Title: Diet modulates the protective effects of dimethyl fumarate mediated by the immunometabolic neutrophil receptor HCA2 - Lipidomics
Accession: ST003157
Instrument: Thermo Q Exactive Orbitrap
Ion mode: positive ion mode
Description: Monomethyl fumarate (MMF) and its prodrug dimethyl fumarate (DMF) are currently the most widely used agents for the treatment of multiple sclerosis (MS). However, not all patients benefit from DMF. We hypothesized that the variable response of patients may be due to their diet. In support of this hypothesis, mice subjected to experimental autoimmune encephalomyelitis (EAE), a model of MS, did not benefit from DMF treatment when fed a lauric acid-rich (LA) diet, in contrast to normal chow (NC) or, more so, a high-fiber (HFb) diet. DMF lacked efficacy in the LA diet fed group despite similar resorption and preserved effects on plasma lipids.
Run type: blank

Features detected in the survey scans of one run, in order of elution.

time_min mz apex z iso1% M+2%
3.50 352.319 1.2e5 1 13 -
3.50 746.558 7.8e4 1 49 -
3.52 269.098 1.4e5 1 20 -
3.52 312.361 1.1e5 1 21 -
3.52 335.292 5.6e4 - - -
3.52 677.399 3.1e4 - - -
3.54 674.460 1.3e5 1 61 -
3.54 496.382 2.8e4 - - -
3.56 695.389 2.3e5 1 50 -
3.56 702.533 8.9e4 - - -
3.58 333.144 3.2e4 - - -
3.58 250.176 3.2e4 - - -
3.58 665.483 2.8e4 - - -
3.58 426.298 2.8e4 - - -
3.61 658.508 1.1e5 1 37 -
3.61 400.283 1.1e5 1 25 -
3.61 412.283 8.0e4 1 32 -
3.61 311.163 5.2e4 1 13 -
3.61 452.356 3.0e4 - - -
3.61 510.398 2.4e4 - - -
3.63 614.482 1.2e5 1 41 -
3.67 570.456 1.6e5 1 28 -
3.70 481.330 2.7e4 - - -
3.70 521.322 2.3e4 - - -
3.72 526.430 1.7e5 - - -
3.72 442.294 2.7e4 1 39 -
3.72 642.438 2.6e4 1 50 -
3.72 543.396 2.4e4 2 57 -
3.74 482.404 2.3e5 1 30 -
3.74 433.153 2.4e4 - - -
3.77 411.170 1.6e5 1 24 -
3.77 438.377 1.6e5 1 23 -
3.77 980.707 7.1e4 1 52 -
3.77 421.351 5.6e4 1 26 -
3.77 430.387 5.5e4 1 22 -
3.77 333.275 5.1e4 1 24 -
3.77 499.370 3.9e4 2 51 -
3.77 1024.733 3.6e4 - - -
3.77 484.341 2.9e4 - - -
3.77 465.377 2.4e4 - - -
3.77 521.383 2.4e4 2 62 -
3.79 355.068 1.9e5 1 24 16
3.79 666.432 1.8e5 1 30 8
3.79 559.129 1.6e5 1 52 31
3.79 936.680 1.0e5 1 57 24
3.79 477.357 5.3e4 2 37 -
3.79 519.137 3.7e4 1 38 -
3.79 537.147 3.6e4 - - -
3.79 501.338 3.1e4 - - -
3.79 400.377 2.8e4 - - -
3.79 425.265 2.6e4 - - -
3.79 341.107 2.2e4 - - -
3.81 892.654 2.0e5 1 51 14
3.81 377.325 9.0e4 - - -
3.81 491.290 5.7e4 - - -
3.81 415.126 5.1e4 1 25 -
3.81 477.430 4.1e4 - - -
3.81 455.344 4.1e4 2 52 -
3.81 463.221 3.5e4 - - -
3.81 394.351 3.0e4 - - -
3.81 470.322 3.0e4 1 23 -
3.81 498.398 2.5e4 - - -
3.81 251.046 2.4e4 - - -
3.81 535.254 2.1e4 - - -
3.84 426.299 1.1e5 - - -
3.84 381.260 8.8e4 - - -
3.84 686.503 2.3e4 - - -
3.84 514.351 2.2e4 - - -
3.87 454.372 2.4e4 - - -
3.87 743.549 2.1e4 - - -
3.90 440.314 6.0e4 1 36 -
3.90 574.364 4.2e4 1 35 -
3.90 655.301 4.0e4 1 52 -
3.90 699.524 3.6e4 1 48 -
3.90 554.425 3.0e4 1 28 -
3.90 378.333 2.2e4 - - -
3.92 449.370 7.5e4 1 32 -
3.92 655.498 5.6e4 1 39 -
3.92 510.399 3.5e4 1 26 -
3.92 385.177 2.2e4 - - -
3.95 324.325 2.5e5 1 25 4
3.95 427.388 1.2e5 1 24 -
3.95 325.309 6.9e4 1 24 -
3.95 347.291 5.6e4 1 25 -
3.95 256.262 5.4e4 - - -
3.95 466.372 3.9e4 - - -
3.95 427.302 3.7e4 - - -
3.95 439.319 2.3e4 - - -
3.97 428.315 1.8e5 1 30 7
3.97 650.438 1.4e5 1 38 -
3.97 682.464 1.1e5 1 40 -
3.97 449.244 6.0e4 1 26 -
3.97 735.442 4.6e4 1 49 -
3.97 611.471 3.9e4 1 47 -
3.97 704.446 3.9e4 - - -
3.97 433.270 3.1e4 - - -
3.97 371.161 2.8e4 - - -
3.97 987.579 2.7e4 1 61 -
3.97 425.186 2.6e4 - - -
3.97 442.330 2.6e4 - - -
3.97 751.416 2.5e4 - - -
3.97 382.263 2.3e4 - - -
3.97 461.262 2.2e4 - - -
4.00 445.119 5.0e4 1 40 -
4.00 567.445 2.5e4 - - -
4.02 677.380 2.1e5 1 43 12
4.02 656.451 1.4e5 1 38 9
4.02 639.424 1.3e5 1 49 11
4.02 395.276 2.5e4 - - -
4.02 605.380 2.3e4 - - -
4.04 376.317 1.1e5 - - -
4.04 524.370 5.7e4 1 32 -
4.04 354.335 5.0e4 1 20 -
4.04 336.325 3.5e4 1 33 -
4.04 523.419 2.2e4 - - -
4.07 479.394 4.4e4 - - -
4.07 802.588 2.4e4 1 65 -
4.07 556.440 2.4e4 - - -
4.09 707.392 4.1e4 1 54 -
4.09 758.562 3.6e4 1 44 -
4.12 435.367 1.1e5 1 27 -
4.12 691.417 9.1e4 1 44 -
4.12 714.536 5.0e4 1 38 -
4.12 686.462 4.3e4 1 43 -
4.12 468.347 2.7e4 - - -
4.14 457.328 1.0e5 1 28 -
4.14 353.265 6.2e4 1 22 -
4.14 670.509 4.4e4 1 36 -
4.14 818.619 3.0e4 1 49 -
4.16 406.328 2.0e5 1 27 -
4.16 442.331 1.9e5 1 27 7
4.16 391.341 1.9e5 1 23 -
4.16 408.367 8.3e4 1 23 -
4.16 304.260 4.2e4 1 28 -
4.16 774.593 4.1e4 1 51 -
4.16 484.342 3.3e4 - - -
4.19 282.278 1.5e5 1 20 -
4.19 339.325 5.5e4 1 29 -
4.19 278.208 4.7e4 - - -
4.19 667.596 4.0e4 - - -
4.19 626.483 3.5e4 - - -
4.19 402.299 3.5e4 - - -
4.19 563.550 3.1e4 - - -
4.19 740.551 2.3e4 - - -
4.19 479.310 2.1e4 - - -
4.21 730.566 6.5e4 1 36 -
4.21 749.661 6.1e4 - - -
4.21 642.388 5.6e4 1 39 34
4.21 347.314 3.9e4 - - -
4.21 385.318 3.2e4 - - -
4.24 686.540 7.8e4 1 35 -
4.24 612.269 4.8e4 - - -
4.24 340.393 4.7e4 1 29 -
4.24 613.512 3.1e4 - - -
4.24 582.456 2.8e4 - - -
4.24 601.438 2.5e4 2 55 -
4.24 445.399 2.5e4 1 43 -
4.24 696.525 2.5e4 1 40 -
4.26 635.495 1.7e5 - - -
4.26 445.374 1.6e5 1 26 -
4.26 419.360 1.5e5 1 20 -
4.26 368.315 1.4e5 1 28 -
4.26 334.307 1.1e5 1 30 -
4.26 459.414 9.5e4 1 34 -
4.26 680.257 4.8e4 - - -
4.26 350.304 4.6e4 - - -
4.26 798.584 3.6e4 - - -
4.26 422.266 2.9e4 - - -
4.26 791.647 2.8e4 - - -
4.26 321.314 2.7e4 - - -
4.26 579.425 2.5e4 - - -
4.26 606.412 2.5e4 - - -
4.26 538.430 2.5e4 - - -
4.26 451.349 2.4e4 - - -
4.26 385.043 2.4e4 - - -
4.26 466.266 2.3e4 - - -
4.26 1006.622 2.2e4 - - -
4.26 639.490 2.1e4 - - -
4.26 487.373 2.1e4 - - -
4.29 642.514 8.1e4 1 36 -
4.29 971.584 8.0e4 1 67 -
4.29 371.100 7.7e4 1 27 21
4.29 355.069 5.5e4 1 30 -
4.29 445.119 4.2e4 1 28 -
4.29 465.318 3.6e4 1 46 -
4.29 748.244 2.7e4 - - -
4.29 557.413 2.1e4 - - -
4.31 338.341 2.5e5 1 25 4
4.31 966.629 7.4e4 1 51 -
4.31 633.149 2.1e4 - - -
4.33 598.488 7.3e4 1 35 -
4.33 513.386 2.6e4 - - -
4.36 468.346 7.7e4 1 38 -
4.36 314.283 4.6e4 1 32 -
4.36 1008.740 3.3e4 1 65 -
4.36 361.307 3.0e4 - - -
4.38 554.462 7.8e4 1 35 -
4.38 964.713 4.9e4 1 72 -
4.38 278.208 4.9e4 - - -
4.38 294.203 2.1e4 - - -
